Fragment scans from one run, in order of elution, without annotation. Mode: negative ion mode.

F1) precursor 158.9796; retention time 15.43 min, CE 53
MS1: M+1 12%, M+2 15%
mz 55.1709 abund 4 | mz 56.0818 abund 4 | mz 58.3869 abund 4 | mz 73.1846 abund 5 | mz 94.1646 abund 7 | mz 95.4579 abund 5 | mz 102.9899 abund 100 | mz 112.4155 abund 5 | mz 121.7574 abund 6 | mz 130.9850 abund 82

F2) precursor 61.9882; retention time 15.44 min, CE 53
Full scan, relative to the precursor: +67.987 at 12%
mz 61.9883 abund 100

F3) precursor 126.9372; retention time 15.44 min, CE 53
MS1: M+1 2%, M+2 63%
mz 74.5479 abund 43 | mz 82.9466 abund 100 | mz 117.9776 abund 42

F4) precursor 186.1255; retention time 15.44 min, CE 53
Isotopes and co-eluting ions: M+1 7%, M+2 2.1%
mz 53.9952 abund 22 | mz 91.9735 abund 23 | mz 99.9146 abund 27 | mz 113.0915 abund 24 | mz 115.0229 abund 25 | mz 131.0838 abund 100

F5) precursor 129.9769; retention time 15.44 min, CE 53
mz 60.6361 abund 56 | mz 61.9881 abund 100 | mz 77.3283 abund 69 | mz 82.3089 abund 73 | mz 82.8026 abund 66 | mz 97.1245 abund 76 | mz 112.1857 abund 76 | mz 119.0975 abund 66

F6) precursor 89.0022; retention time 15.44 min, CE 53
mz 71.0139 abund 100 | mz 87.0094 abund 80

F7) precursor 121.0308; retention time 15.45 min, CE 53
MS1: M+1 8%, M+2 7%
mz 59.5365 abund 17 | mz 82.6609 abund 19 | mz 82.7873 abund 22 | mz 91.4371 abund 20 | mz 121.0309 abund 100

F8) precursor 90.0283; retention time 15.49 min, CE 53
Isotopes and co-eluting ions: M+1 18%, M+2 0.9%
mz 53.1848 abund 3 | mz 53.8537 abund 3 | mz 67.1743 abund 3 | mz 82.9166 abund 4 | mz 90.0285 abund 100

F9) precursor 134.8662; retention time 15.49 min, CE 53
mz 52.9506 abund 6 | mz 75.0088 abund 11 | mz 76.9793 abund 6 | mz 102.0844 abund 7 | mz 134.8665 abund 100

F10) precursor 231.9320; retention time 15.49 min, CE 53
mz 56.0841 abund 85 | mz 76.0743 abund 81 | mz 149.8814 abund 84 | mz 157.0553 abund 100 | mz 175.2262 abund 95

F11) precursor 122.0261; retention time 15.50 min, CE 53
mz 58.8118 abund 53 | mz 61.9882 abund 94 | mz 66.0348 abund 78 | mz 88.5893 abund 64 | mz 93.1923 abund 66 | mz 93.2804 abund 61 | mz 94.0307 abund 100 | mz 111.8164 abund 59

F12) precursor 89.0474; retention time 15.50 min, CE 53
mz 71.0139 abund 100 | mz 87.0095 abund 72

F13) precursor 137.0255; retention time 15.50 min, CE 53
mz 60.1522 abund 20 | mz 78.3422 abund 20 | mz 91.9759 abund 24 | mz 93.0355 abund 100 | mz 107.7281 abund 24 | mz 122.4949 abund 26

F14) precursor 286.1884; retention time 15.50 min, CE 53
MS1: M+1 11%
mz 54.0379 abund 42 | mz 59.0560 abund 36 | mz 91.9736 abund 66 | mz 271.2424 abund 52 | mz 286.1890 abund 100

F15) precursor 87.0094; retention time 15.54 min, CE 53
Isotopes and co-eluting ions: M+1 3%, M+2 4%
mz 56.5715 abund 17 | mz 60.2798 abund 17 | mz 61.8060 abund 17 | mz 63.5202 abund 16 | mz 71.2585 abund 17 | mz 87.0093 abund 100

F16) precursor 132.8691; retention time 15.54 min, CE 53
mz 62.8437 abund 9 | mz 66.8602 abund 8 | mz 68.9711 abund 8 | mz 73.8349 abund 6 | mz 75.1254 abund 6 | mz 76.6085 abund 7 | mz 80.1734 abund 8 | mz 93.4406 abund 7 | mz 132.8690 abund 100

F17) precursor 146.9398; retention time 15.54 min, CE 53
mz 61.9882 abund 100 | mz 85.0191 abund 4 | mz 87.9258 abund 4 | mz 89.0248 abund 6 | mz 96.0636 abund 3 | mz 102.9497 abund 6 | mz 136.0860 abund 4

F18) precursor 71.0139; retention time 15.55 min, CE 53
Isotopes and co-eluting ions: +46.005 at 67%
mz 50.5989 abund 67 | mz 71.0137 abund 100

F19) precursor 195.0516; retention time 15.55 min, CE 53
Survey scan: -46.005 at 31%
mz 65.8932 abund 82 | mz 75.0090 abund 94 | mz 91.9762 abund 86 | mz 117.0781 abund 94 | mz 128.9032 abund 84 | mz 183.7918 abund 100

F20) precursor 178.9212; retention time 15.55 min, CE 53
mz 54.7519 abund 68 | mz 57.9756 abund 100 | mz 59.1104 abund 72 | mz 63.2159 abund 68 | mz 67.2921 abund 75 | mz 78.3634 abund 75 | mz 84.8825 abund 72 | mz 90.1478 abund 81 | mz 109.4922 abund 82 | mz 113.1012 abund 62

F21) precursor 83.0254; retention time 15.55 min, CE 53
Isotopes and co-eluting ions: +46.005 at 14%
mz 83.0256 abund 100

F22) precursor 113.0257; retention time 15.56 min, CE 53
mz 52.7255 abund 6 | mz 68.9958 abund 100 | mz 102.3059 abund 8

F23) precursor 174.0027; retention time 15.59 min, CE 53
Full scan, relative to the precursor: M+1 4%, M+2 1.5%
mz 52.7974 abund 3 | mz 61.9882 abund 100 | mz 63.4910 abund 3 | mz 82.0973 abund 3 | mz 85.7245 abund 4 | mz 93.1917 abund 4 | mz 142.3403 abund 3

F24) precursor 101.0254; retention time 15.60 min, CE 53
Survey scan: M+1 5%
mz 55.8023 abund 81 | mz 59.0137 abund 100 | mz 64.1301 abund 78 | mz 88.6577 abund 94

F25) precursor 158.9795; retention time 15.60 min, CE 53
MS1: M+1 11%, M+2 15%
mz 59.0138 abund 61 | mz 73.0296 abund 100 | mz 104.9873 abund 86 | mz 106.9431 abund 35 | mz 132.9820 abund 75

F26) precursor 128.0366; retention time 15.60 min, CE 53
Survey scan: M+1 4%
mz 50.7919 abund 62 | mz 52.9507 abund 67 | mz 55.4033 abund 65 | mz 83.6686 abund 78 | mz 95.2614 abund 71 | mz 116.3537 abund 92 | mz 117.0172 abund 82 | mz 128.0371 abund 100

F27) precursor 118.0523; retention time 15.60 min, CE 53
mz 60.7515 abund 88 | mz 60.7910 abund 66 | mz 62.1530 abund 70 | mz 62.1875 abund 69 | mz 71.3944 abund 83 | mz 80.0542 abund 74 | mz 105.0115 abund 100

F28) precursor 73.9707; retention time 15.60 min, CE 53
mz 50.2272 abund 89 | mz 51.3063 abund 82 | mz 54.4794 abund 89 | mz 56.6619 abund 87 | mz 59.3416 abund 100 | mz 64.1991 abund 100

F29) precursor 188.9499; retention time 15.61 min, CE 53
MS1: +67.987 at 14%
mz 62.7913 abund 74 | mz 65.9344 abund 84 | mz 77.3056 abund 76 | mz 85.9789 abund 95 | mz 88.8599 abund 91 | mz 96.7993 abund 85 | mz 103.7903 abund 82 | mz 108.8180 abund 83 | mz 144.9604 abund 100

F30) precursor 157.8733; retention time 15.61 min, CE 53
mz 57.9755 abund 100 | mz 58.1725 abund 21 | mz 67.6123 abund 26 | mz 128.4876 abund 25

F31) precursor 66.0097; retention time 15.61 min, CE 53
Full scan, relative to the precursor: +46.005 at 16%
mz 50.5480 abund 6 | mz 51.4229 abund 6 | mz 55.6190 abund 7 | mz 66.0097 abund 100

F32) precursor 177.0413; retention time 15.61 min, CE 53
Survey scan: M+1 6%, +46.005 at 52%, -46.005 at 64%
mz 51.4464 abund 72 | mz 59.0139 abund 92 | mz 76.7579 abund 100 | mz 80.3854 abund 90 | mz 86.2745 abund 87 | mz 107.8393 abund 87 | mz 129.8631 abund 94

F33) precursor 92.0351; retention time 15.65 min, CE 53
mz 70.9263 abund 8 | mz 92.0353 abund 100

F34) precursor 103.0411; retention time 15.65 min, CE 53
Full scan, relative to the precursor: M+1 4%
mz 57.0344 abund 35 | mz 59.0136 abund 100 | mz 73.0296 abund 26 | mz 91.9739 abund 17 | mz 103.0412 abund 68

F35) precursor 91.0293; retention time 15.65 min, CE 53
mz 54.6121 abund 18 | mz 54.9110 abund 15 | mz 60.6268 abund 16 | mz 68.2881 abund 15 | mz 91.0292 abund 100

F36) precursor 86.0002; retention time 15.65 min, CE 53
mz 50.9823 abund 13 | mz 58.0590 abund 16 | mz 59.0064 abund 19 | mz 64.9493 abund 14 | mz 66.9372 abund 19 | mz 67.9322 abund 17 | mz 70.0831 abund 18 | mz 75.9393 abund 17 | mz 81.0704 abund 16 | mz 81.9190 abund 18 | mz 86.0001 abund 100

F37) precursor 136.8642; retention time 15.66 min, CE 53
mz 51.5544 abund 21 | mz 93.0355 abund 96 | mz 102.6472 abund 24 | mz 103.2089 abund 26 | mz 103.2288 abund 22 | mz 112.3593 abund 26 | mz 122.7224 abund 22 | mz 136.8640 abund 100

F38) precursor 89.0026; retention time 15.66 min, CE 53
mz 71.0139 abund 100 | mz 72.9931 abund 20 | mz 87.0094 abund 56

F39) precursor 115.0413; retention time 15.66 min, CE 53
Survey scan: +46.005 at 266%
mz 66.3220 abund 90 | mz 66.5222 abund 76 | mz 72.0633 abund 100

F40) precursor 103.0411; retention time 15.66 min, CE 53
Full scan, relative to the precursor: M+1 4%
mz 61.2398 abund 96 | mz 72.0296 abund 100 | mz 76.9056 abund 89

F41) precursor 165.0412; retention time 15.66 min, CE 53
mz 61.4654 abund 81 | mz 68.0331 abund 98 | mz 69.4077 abund 100 | mz 71.7312 abund 96 | mz 103.0015 abund 86 | mz 121.1424 abund 81

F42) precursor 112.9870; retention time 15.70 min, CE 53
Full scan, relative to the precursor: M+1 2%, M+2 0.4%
mz 58.8963 abund 8 | mz 66.0105 abund 8 | mz 68.9958 abund 100 | mz 91.9747 abund 14

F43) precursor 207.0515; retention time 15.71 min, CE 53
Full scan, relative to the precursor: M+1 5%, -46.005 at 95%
mz 54.4788 abund 100 | mz 57.3806 abund 71 | mz 57.5510 abund 100 | mz 93.5314 abund 84 | mz 95.9630 abund 91 | mz 96.6260 abund 87

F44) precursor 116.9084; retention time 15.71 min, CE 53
mz 71.0507 abund 31 | mz 78.0826 abund 29 | mz 99.9269 abund 100

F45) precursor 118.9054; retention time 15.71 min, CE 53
mz 51.0862 abund 86 | mz 51.1431 abund 87 | mz 74.2369 abund 96 | mz 76.2566 abund 92 | mz 78.0733 abund 84 | mz 78.3208 abund 92 | mz 83.7952 abund 82 | mz 84.4789 abund 100 | mz 96.5252 abund 82

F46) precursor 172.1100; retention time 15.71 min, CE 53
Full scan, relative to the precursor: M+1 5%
mz 52.5206 abund 19 | mz 63.7950 abund 22 | mz 73.5887 abund 22 | mz 93.4525 abund 23 | mz 108.6572 abund 26 | mz 114.7061 abund 23 | mz 139.5803 abund 24 | mz 148.3427 abund 23 | mz 172.1098 abund 100

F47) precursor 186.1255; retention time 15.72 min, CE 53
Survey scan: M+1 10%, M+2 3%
mz 53.4872 abund 83 | mz 71.8000 abund 86 | mz 72.7817 abund 84 | mz 77.2878 abund 97 | mz 89.4801 abund 84 | mz 90.9792 abund 87 | mz 104.4958 abund 85 | mz 111.4808 abund 94 | mz 186.1254 abund 100

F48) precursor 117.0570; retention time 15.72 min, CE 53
mz 73.0298 abund 47 | mz 82.9351 abund 43 | mz 94.9851 abund 41 | mz 98.0445 abund 43 | mz 99.9267 abund 100 | mz 117.0574 abund 53

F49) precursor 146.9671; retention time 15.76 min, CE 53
mz 58.9588 abund 8 | mz 61.9883 abund 100 | mz 68.9068 abund 5 | mz 87.9259 abund 11 | mz 91.9750 abund 6 | mz 102.9500 abund 12

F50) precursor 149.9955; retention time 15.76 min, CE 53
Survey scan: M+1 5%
mz 58.8666 abund 53 | mz 63.0665 abund 54 | mz 65.9319 abund 57 | mz 74.5153 abund 62 | mz 84.4537 abund 79 | mz 124.6977 abund 60 | mz 149.9957 abund 100

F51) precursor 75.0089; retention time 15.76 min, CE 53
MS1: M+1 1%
mz 71.9193 abund 8 | mz 75.0090 abund 100

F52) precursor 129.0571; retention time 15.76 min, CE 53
mz 60.5943 abund 29 | mz 64.1845 abund 29 | mz 68.2593 abund 27 | mz 74.0455 abund 32 | mz 81.9617 abund 29 | mz 84.9437 abund 100

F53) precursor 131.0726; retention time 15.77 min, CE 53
mz 54.4561 abund 33 | mz 55.3596 abund 37 | mz 74.9942 abund 39 | mz 85.0665 abund 100 | mz 129.3848 abund 39 | mz 131.0725 abund 75

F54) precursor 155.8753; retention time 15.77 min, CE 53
mz 57.9755 abund 100 | mz 91.9740 abund 26 | mz 150.9069 abund 24 | mz 155.8748 abund 33

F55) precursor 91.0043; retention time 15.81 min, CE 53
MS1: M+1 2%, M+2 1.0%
mz 50.4871 abund 74 | mz 51.4264 abund 79 | mz 58.6309 abund 96 | mz 59.2426 abund 95 | mz 62.6005 abund 96 | mz 66.2402 abund 90 | mz 74.6687 abund 100 | mz 85.4848 abund 95

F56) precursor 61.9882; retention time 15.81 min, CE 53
mz 61.9884 abund 100

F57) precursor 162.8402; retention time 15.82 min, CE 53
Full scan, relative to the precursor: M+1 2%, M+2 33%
mz 50.7367 abund 6 | mz 59.6073 abund 7 | mz 60.7100 abund 6 | mz 61.7024 abund 6 | mz 63.3581 abund 6 | mz 73.8374 abund 6 | mz 78.6540 abund 7 | mz 104.9460 abund 7 | mz 119.9216 abund 7 | mz 130.7989 abund 8 | mz 162.8404 abund 100

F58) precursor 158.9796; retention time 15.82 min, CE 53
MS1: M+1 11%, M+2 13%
mz 56.9054 abund 8 | mz 102.9898 abund 100 | mz 105.1460 abund 10 | mz 130.9850 abund 74

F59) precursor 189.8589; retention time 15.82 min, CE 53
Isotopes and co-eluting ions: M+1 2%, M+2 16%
mz 53.9344 abund 11 | mz 54.0321 abund 9 | mz 61.9883 abund 68 | mz 92.0362 abund 10 | mz 143.8661 abund 100 | mz 161.8770 abund 49 | mz 181.2146 abund 12

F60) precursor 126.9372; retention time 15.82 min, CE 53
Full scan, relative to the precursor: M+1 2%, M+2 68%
mz 51.3772 abund 34 | mz 51.8463 abund 38 | mz 53.1562 abund 40 | mz 53.1930 abund 34 | mz 54.3770 abund 32 | mz 67.2279 abund 41 | mz 77.7186 abund 39 | mz 82.9467 abund 100 | mz 86.5035 abund 39 | mz 110.0341 abund 46

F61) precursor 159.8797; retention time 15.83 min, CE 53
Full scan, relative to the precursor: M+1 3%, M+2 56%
mz 103.9907 abund 42 | mz 131.9865 abund 35 | mz 141.8694 abund 100 | mz 159.8803 abund 68

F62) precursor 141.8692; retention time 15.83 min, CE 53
mz 52.1343 abund 70 | mz 58.0117 abund 76 | mz 67.5718 abund 82 | mz 74.0611 abund 77 | mz 80.6500 abund 74 | mz 81.4589 abund 74 | mz 85.1559 abund 93 | mz 102.4658 abund 100

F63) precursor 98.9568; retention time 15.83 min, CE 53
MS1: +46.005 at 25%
mz 81.9536 abund 28 | mz 95.1162 abund 4 | mz 98.9569 abund 100

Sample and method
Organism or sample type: Rattus norvegicus
Acquired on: Thermo Q Exactive Orbitrap
Material: serum
Time: 3 weeks treatment
Health: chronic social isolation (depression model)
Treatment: vehicle (saline)
Sample: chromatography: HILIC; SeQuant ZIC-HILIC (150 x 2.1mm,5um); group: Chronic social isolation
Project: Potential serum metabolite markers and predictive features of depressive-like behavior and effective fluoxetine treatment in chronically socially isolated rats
